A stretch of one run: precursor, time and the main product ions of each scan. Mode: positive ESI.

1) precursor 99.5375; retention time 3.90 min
strong (>30%): 79.0282 88.0256 96.0163 97.0154
medium (5-30%): 87.0144 88.0748 89.9558 97.0335 98.0150

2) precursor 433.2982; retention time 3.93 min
strong (>30%): 197.0153 213.0099 214.0087 214.9903 215.9872 217.0046 229.0062 233.0014 247.0119 267.0949

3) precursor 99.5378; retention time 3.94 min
strong (>30%): 97.0154
medium (5-30%): 74.9463 76.9407 79.0249 88.0329 89.0058 94.0151

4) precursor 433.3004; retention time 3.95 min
strong (>30%): 196.9767 197.0164 198.9944 213.0102 214.9910 217.0043 229.0022 230.0081 233.0009 247.0141

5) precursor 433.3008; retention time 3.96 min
strong (>30%): 197.0178 198.0123 198.9962 213.0096 214.9901 229.0040 232.9965 247.0152 433.3001
medium (5-30%): 231.0224

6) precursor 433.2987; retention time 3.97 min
strong (>30%): 180.9828 197.0156 198.9959 213.0117 214.9896 229.0081 230.9894 231.0254 232.9971 247.0145

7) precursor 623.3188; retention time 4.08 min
strong (>30%): 623.3179
medium (5-30%): 184.0751 243.9454 270.9208 274.9290
weak (<5%): 88.0303 309.9087 348.9465 408.8066 621.3134

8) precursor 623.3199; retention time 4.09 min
strong (>30%): 623.3184
medium (5-30%): 184.0768 621.3066
weak (<5%): 81.0804 86.1036 155.0638 204.9787 243.9468 265.9509 621.3469

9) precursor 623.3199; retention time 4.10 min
strong (>30%): 623.3229
medium (5-30%): 86.1026 125.0044 184.0774 621.3174
weak (<5%): 83.0919 180.9739 191.1136 229.9651 245.9359

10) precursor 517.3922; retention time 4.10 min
strong (>30%): 197.0155 198.9949 213.0108 214.9889 229.0052 231.0203 233.0005 247.0149 517.3938
medium (5-30%): 230.0017

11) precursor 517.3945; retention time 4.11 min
strong (>30%): 197.0151 198.9954 213.0108 214.9895 217.0038 229.0054 231.0202 232.9985 247.0148
medium (5-30%): 517.3912

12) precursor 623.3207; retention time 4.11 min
strong (>30%): 623.3194
medium (5-30%): 184.0791
weak (<5%): 152.0102 192.1147 202.0411 226.9833 237.1448 269.1187 283.1382 475.9884

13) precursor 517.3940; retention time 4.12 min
strong (>30%): 197.0147 198.9942 213.0101 214.9892 217.0052 229.0039 231.0154 232.9985 247.0148 517.3942

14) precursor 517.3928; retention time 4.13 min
strong (>30%): 197.0155 198.9941 213.0105 214.9882 217.0050 229.0041 231.0192 232.9996 247.0142
medium (5-30%): 195.0020

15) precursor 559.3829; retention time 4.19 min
strong (>30%): 77.0480 91.0638 184.0770 197.0119 199.0106 201.0256 213.0121 229.0044 313.1454 557.3852

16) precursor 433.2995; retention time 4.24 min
strong (>30%): 197.0157 198.9938 213.0087 214.9899 229.0043 233.0001 247.0137
medium (5-30%): 196.9782 217.0038 231.0184

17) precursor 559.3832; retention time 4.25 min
strong (>30%): 197.0136 198.9993 201.0265 229.0015 233.0020 247.0145 517.3889
medium (5-30%): 91.0650 214.9875 309.1362

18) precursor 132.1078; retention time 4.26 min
strong (>30%): 86.1035 97.0161 106.0211
medium (5-30%): 89.0089 98.0150 106.9966 108.0177 115.9575 115.9725 116.9779

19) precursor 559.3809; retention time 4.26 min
strong (>30%): 91.0624 184.0764 197.0139 199.0107 201.0276 217.0041 229.0053 313.1477 517.4010 559.3769

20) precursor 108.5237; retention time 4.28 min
strong (>30%): 84.0114 87.0113 93.0149 96.0158 97.0155 106.0211
medium (5-30%): 88.0287 95.0179 97.0353 105.0207

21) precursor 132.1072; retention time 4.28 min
strong (>30%): 86.1029 97.0172 106.0211
medium (5-30%): 74.9437 87.1076 98.0133 99.0124 115.9687 116.9756 128.9696

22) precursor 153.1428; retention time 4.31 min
strong (>30%): 153.1430
medium (5-30%): 83.0702 108.0898 109.0843 110.0778 112.1037 124.0918 125.1139 133.0240
weak (<5%): 80.0686

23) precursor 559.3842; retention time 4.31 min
strong (>30%): 91.0649 197.0136 199.0106 201.0249 217.0188 229.0069 231.0178 233.0001 247.0144 517.3978

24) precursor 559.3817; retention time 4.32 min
strong (>30%): 197.0175 199.0096 201.0262 213.0094 217.0168 229.0062 247.0092 313.1486 557.3829 559.3833

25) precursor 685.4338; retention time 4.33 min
strong (>30%): 184.0770 685.4325
medium (5-30%): 83.0591 107.0532 115.9741 151.1766 186.1292 187.0507 327.0786 566.3333

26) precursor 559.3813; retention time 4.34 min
strong (>30%): 91.0644 184.0740 197.0142 199.0113 201.0268 213.0094 214.9893 217.0233 229.0034 247.0143

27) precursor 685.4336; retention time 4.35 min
strong (>30%): 86.1040 184.0774 685.4271
medium (5-30%): 91.0650 133.1085 148.1336 311.3176 441.2270 608.3765 609.4025

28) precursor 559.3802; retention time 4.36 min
strong (>30%): 197.0157 199.0106 201.0242 213.0086 217.0114 229.0051 247.0151 313.1451 537.3998
medium (5-30%): 517.3896

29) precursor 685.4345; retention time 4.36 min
strong (>30%): 184.0765 327.0771 685.4278
medium (5-30%): 125.0027 144.0779 240.9857 251.0510 440.2138 496.2732 597.9510

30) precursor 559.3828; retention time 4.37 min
strong (>30%): 197.0141 199.0112 201.0260 213.0086 217.0190 229.0060 233.0000 247.0125 313.1453
medium (5-30%): 214.9900

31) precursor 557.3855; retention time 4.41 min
strong (>30%): 91.0628 197.0161 199.0098 201.0255 213.0099 217.0192 229.0045 313.1492 517.3929 557.3873

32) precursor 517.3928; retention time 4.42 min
strong (>30%): 197.0157 198.9958 213.0103 214.9892 217.0053 229.0047 231.0208 233.0003 247.0155
medium (5-30%): 194.9993

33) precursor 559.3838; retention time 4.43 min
strong (>30%): 197.0123 199.0121 201.0265 214.9899 217.0160 247.0161 313.1497
medium (5-30%): 91.0641 213.0074 232.9992

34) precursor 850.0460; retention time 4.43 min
strong (>30%): 184.0742 808.0032
medium (5-30%): 86.1034 119.0905 125.0051 245.9389 543.9512 675.9755 809.0112 850.0563

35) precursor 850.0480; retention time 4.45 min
strong (>30%): 184.0783 807.9973
medium (5-30%): 81.0810 243.9494 247.9382 543.9669 655.9720 675.9885 808.9921 850.0477

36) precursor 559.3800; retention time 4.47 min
strong (>30%): 91.0634 197.0119 199.0113 201.0256 213.0089 217.0214 229.0041 232.9999 247.0108 517.3947

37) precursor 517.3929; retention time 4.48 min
strong (>30%): 197.0155 198.9945 213.0103 214.9893 217.0044 229.0052 231.0202 232.9992 247.0151
medium (5-30%): 517.3934

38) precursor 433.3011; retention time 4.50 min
strong (>30%): 197.0137 198.9949 213.0092 214.9909 217.0052 229.0022 233.0001 247.0133 433.2971
medium (5-30%): 199.9993

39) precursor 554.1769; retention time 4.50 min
strong (>30%): 91.0632 197.0141 225.0465 285.0090 299.0633
medium (5-30%): 199.0076 201.0264 217.0084 267.0023 517.3967

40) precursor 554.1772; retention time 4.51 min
strong (>30%): 91.0639 197.0170 213.0098 225.0467 229.0035 285.0141 299.0602
medium (5-30%): 217.0224 247.0133 355.0692

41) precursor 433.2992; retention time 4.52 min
strong (>30%): 195.0023 197.0136 198.9959 213.0081 214.9849 217.0044 229.0041 231.0159 232.9998 247.0147

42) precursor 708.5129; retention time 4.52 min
strong (>30%): 184.0768 273.0168 327.0768 383.1394 439.2011 495.2636 496.2727 551.3326 607.3899
medium (5-30%): 328.0789

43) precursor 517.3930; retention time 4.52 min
strong (>30%): 197.0153 198.9961 213.0093 214.9899 217.0055 229.0048 231.0191 232.9989 247.0142 517.3926

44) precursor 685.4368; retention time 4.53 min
strong (>30%): 685.4365
medium (5-30%): 86.1021 147.1288 148.1242 184.0713 328.0860 383.1417 440.2043 496.2673 497.2831

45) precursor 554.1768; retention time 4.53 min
strong (>30%): 91.0630 197.0132 199.0123 201.0261 213.0099 225.0461 229.0047 247.0180 299.0649 517.3860

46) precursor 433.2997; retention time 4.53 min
strong (>30%): 194.9992 197.0135 213.0104 214.0133 214.9862 217.0036 229.0111 233.0040 247.0137 433.3020

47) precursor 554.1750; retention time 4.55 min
strong (>30%): 197.0147 198.9978 201.0250 213.0107 217.0103 225.0461 229.0049 247.0149 299.0622 517.3932

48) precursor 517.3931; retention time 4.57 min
strong (>30%): 197.0155 198.9944 213.0097 214.9897 217.0046 229.0041 231.0189 232.9990 247.0151
medium (5-30%): 194.9999

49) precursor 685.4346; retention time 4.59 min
strong (>30%): 685.4331
medium (5-30%): 86.1034 184.0734 255.0007 328.0808 329.0876 384.1435 439.2046 440.2026 496.2640

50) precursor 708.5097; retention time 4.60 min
strong (>30%): 255.0017 327.0827 439.2020 495.2668
medium (5-30%): 147.1195 256.0030 383.1404 517.3883 551.3353 608.3912

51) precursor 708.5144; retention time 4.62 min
strong (>30%): 184.0780 255.0040 327.0809 383.1383 439.2061 495.2700 496.2717 551.3239 607.3937 663.4553

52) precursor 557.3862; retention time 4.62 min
strong (>30%): 183.0153 197.0142 199.0120 201.0244 213.0097 217.0128 225.0436 229.0044 233.0015 517.3928

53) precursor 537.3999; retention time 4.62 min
strong (>30%): 199.0144 229.0062 282.2780
medium (5-30%): 179.0068 183.0019 197.0107 198.0159 201.0296 217.0168 517.3939

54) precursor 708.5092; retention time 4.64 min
strong (>30%): 229.0066 255.0030 257.0129 327.0788 383.1408 439.2046 495.2659 496.2675 551.3293 607.3915

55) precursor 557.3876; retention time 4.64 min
strong (>30%): 91.0646 197.0146 199.0106 201.0259 213.0106 217.0140 229.0049 231.0199 247.0151 517.3929

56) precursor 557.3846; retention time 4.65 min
strong (>30%): 91.0637 197.0148 199.0101 201.0277 213.0108 216.9994 229.0023 232.9993 247.0174 517.3925

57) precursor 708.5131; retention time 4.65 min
strong (>30%): 247.0130 255.0052 327.0802 383.1440 439.2096 495.2664 551.3289
medium (5-30%): 198.9932 258.9966 607.3930

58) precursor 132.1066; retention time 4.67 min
strong (>30%): 86.1044 89.0095 97.0153 98.0154 106.0204 107.0189 115.9691
medium (5-30%): 108.0194 116.9770 117.9645

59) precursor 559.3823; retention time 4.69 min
strong (>30%): 197.0153 198.9970 201.0241 213.0065 214.9892 229.0036 231.0203 233.0001 247.0148 517.3954

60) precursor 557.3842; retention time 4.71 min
strong (>30%): 91.0631 197.0143 199.0053 201.0258 213.0101 217.0203 229.0055 232.9988 247.0154 517.3925

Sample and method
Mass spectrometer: impact
Run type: standard
Method: aqueous extract, LC-MS positive
Material: standard mix: sulfamethazine, sulfadimethoxine, sulfachloropyridazine, coumarin-314, sulfamethizole, amitriptyline
Project: Leishmania major ear infection Apr 2017
